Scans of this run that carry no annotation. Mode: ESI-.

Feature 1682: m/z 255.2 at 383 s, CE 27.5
255.0 [21.2] 237.9 [7.8] 236.8 [100.0] 235.9 [7.5]

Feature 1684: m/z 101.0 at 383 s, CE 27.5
101.0 [100.0] 57.0 [8.1]

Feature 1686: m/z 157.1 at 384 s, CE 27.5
157.0 [100.0] 139.0 [5.6] 138.0 [0.8] 129.1 [0.7] 125.0 [0.7] 119.9 [1.2] 112.9 [9.6] 112.1 [0.7] 98.9 [1.0] 95.1 [1.0]

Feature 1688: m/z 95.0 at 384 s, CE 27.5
94.9 [100.0] 93.9 [3.3]

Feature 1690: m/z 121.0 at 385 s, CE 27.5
120.9 [100.0] 93.0 [1.7] 77.0 [4.5]

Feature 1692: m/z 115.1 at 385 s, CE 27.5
115.0 [100.0] 97.0 [1.6] 70.9 [2.7]

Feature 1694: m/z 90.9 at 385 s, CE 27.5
91.0 [100.0] 89.1 [2.6] 70.9 [7.4] 59.1 [3.8]

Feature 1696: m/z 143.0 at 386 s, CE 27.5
143.1 [100.0] 125.9 [0.6] 124.9 [2.0] 114.9 [1.1] 113.7 [1.6] 111.1 [0.8] 99.0 [3.6] 98.1 [0.6] 97.1 [0.9] 71.0 [1.0]

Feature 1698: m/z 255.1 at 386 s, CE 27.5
255.0 [16.2] 238.0 [8.1] 236.7 [100.0]

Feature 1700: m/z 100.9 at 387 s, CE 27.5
101.0 [100.0] 73.0 [0.7] 56.9 [4.2]

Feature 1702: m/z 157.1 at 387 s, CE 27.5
157.2 [100.0] 138.9 [9.5] 137.9 [1.2] 129.1 [1.3] 128.1 [1.3] 127.2 [1.4] 119.9 [0.6] 113.1 [10.9] 111.9 [1.6] 111.1 [1.8] 85.1 [1.1]

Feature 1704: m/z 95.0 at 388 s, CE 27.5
95.0 [100.0]

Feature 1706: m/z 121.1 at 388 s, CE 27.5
120.9 [100.0] 77.0 [3.9]

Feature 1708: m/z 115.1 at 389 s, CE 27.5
114.9 [100.0] 96.9 [1.9] 70.9 [1.9]

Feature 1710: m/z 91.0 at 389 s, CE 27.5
90.9 [100.0] 89.0 [2.2] 70.9 [6.3] 59.1 [4.7]

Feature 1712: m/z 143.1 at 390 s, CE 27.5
143.0 [100.0] 125.1 [5.3] 115.1 [1.6] 113.9 [0.6] 113.1 [1.1] 98.9 [6.5] 97.9 [1.1] 97.0 [1.0]

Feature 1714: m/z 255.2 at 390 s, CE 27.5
255.2 [31.8] 247.0 [3.9] 246.1 [5.6] 245.3 [3.3] 238.0 [8.6] 236.9 [100.0] 235.9 [11.7] 211.3 [4.1]

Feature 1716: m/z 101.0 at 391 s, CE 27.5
101.0 [100.0] 57.0 [1.4]

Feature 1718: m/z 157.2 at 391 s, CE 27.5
157.1 [100.0] 139.1 [6.2] 138.2 [2.6] 127.1 [0.6] 113.9 [1.3] 113.1 [7.4] 112.3 [1.3] 111.0 [0.8] 109.0 [0.6] 95.1 [1.7] 70.9 [0.8]

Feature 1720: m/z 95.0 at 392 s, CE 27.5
94.8 [100.0] 77.0 [0.1]

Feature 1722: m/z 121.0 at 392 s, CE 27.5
121.0 [100.0] 97.9 [0.8] 77.0 [3.0]

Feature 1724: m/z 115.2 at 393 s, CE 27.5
115.0 [100.0] 97.2 [1.2] 71.1 [2.2]

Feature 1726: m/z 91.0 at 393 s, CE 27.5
91.0 [100.0] 89.0 [2.2] 71.0 [7.7] 58.8 [3.2]

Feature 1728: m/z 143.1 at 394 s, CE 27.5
143.1 [100.0] 125.1 [4.7] 115.2 [1.3] 111.0 [1.1] 99.9 [0.9] 99.1 [5.5]

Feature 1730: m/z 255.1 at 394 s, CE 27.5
255.5 [9.2] 254.8 [9.3] 246.1 [5.9] 238.0 [5.1] 236.9 [100.0]

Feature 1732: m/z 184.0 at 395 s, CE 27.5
167.1 [8.5] 166.1 [6.7] 165.0 [92.8] 153.0 [19.1] 141.1 [27.6] 140.0 [26.9] 139.0 [100.0] 137.0 [3.7] 125.0 [17.9] 122.9 [3.1] 113.1 [3.5] 109.1 [12.1] 101.0 [27.9] 96.1 [6.2] 94.9 [3.2] 88.9 [15.7] 83.1 [7.2] 69.1 [4.1] 57.0 [12.8]

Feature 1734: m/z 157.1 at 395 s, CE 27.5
156.9 [100.0] 139.1 [3.9] 138.2 [1.4] 129.0 [0.9] 114.9 [0.5] 114.2 [1.1] 113.0 [8.9] 112.2 [1.4] 111.0 [2.2] 100.9 [1.9] 99.0 [0.7] 86.0 [0.5] 70.9 [1.0]

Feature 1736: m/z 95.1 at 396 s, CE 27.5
94.9 [100.0]

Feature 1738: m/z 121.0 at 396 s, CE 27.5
121.0 [100.0] 93.0 [1.0] 77.0 [2.6]

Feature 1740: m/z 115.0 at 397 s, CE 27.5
115.0 [100.0] 97.1 [0.7] 71.0 [1.4] 59.0 [0.8]

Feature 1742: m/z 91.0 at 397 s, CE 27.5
90.9 [100.0] 88.9 [2.0] 71.0 [8.2] 58.9 [5.9]

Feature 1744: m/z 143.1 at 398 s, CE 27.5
143.0 [100.0] 125.1 [0.8] 124.4 [1.2] 102.0 [0.7] 98.9 [4.7] 97.1 [1.2] 81.1 [0.8]

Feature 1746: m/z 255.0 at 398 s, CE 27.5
255.1 [38.8] 245.9 [8.2] 245.2 [8.3] 238.1 [4.1] 236.9 [100.0] 235.9 [9.1] 227.7 [3.4] 225.9 [5.3] 211.2 [10.4] 192.9 [5.5]

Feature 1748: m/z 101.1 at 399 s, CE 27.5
100.9 [100.0] 73.1 [1.3] 56.9 [1.9]

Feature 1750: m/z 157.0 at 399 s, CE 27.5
157.1 [100.0] 139.1 [6.3] 129.0 [0.7] 126.9 [1.2] 113.0 [5.7] 111.1 [1.5] 101.0 [0.9] 97.1 [0.6] 94.9 [0.7]

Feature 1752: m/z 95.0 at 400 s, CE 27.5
95.0 [100.0] 94.2 [5.0]

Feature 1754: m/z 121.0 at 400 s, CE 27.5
120.9 [100.0] 77.0 [3.7]

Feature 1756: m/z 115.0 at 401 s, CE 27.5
115.0 [100.0] 97.0 [2.3] 70.9 [1.7]

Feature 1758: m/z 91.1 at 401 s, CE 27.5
90.9 [100.0] 89.0 [1.9] 71.0 [12.8] 58.9 [4.7]

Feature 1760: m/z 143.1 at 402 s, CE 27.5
142.9 [100.0] 125.0 [2.8] 124.0 [1.1] 115.1 [1.1] 113.1 [0.5] 102.0 [1.1] 99.9 [1.2] 99.0 [3.9] 97.0 [0.6] 71.1 [1.0]

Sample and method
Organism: Rattus norvegicus
Mass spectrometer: Thermo Q Exactive Orbitrap
Preparation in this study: Brain hemisphere flash frozen in liquid nitrogen; reversed phase ACE Excel 2 C18-PFP column (100 x 2.1 mm, 2 um); Thermo Q Exactive Orbitrap, positive and negative modes.
Study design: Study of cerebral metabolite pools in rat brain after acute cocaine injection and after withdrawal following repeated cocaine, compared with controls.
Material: brain tissue
Method: negative mode, reversed phase C18-PFP
This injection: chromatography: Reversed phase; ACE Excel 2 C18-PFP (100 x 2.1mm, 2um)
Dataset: Cocaine administration and withdrawal
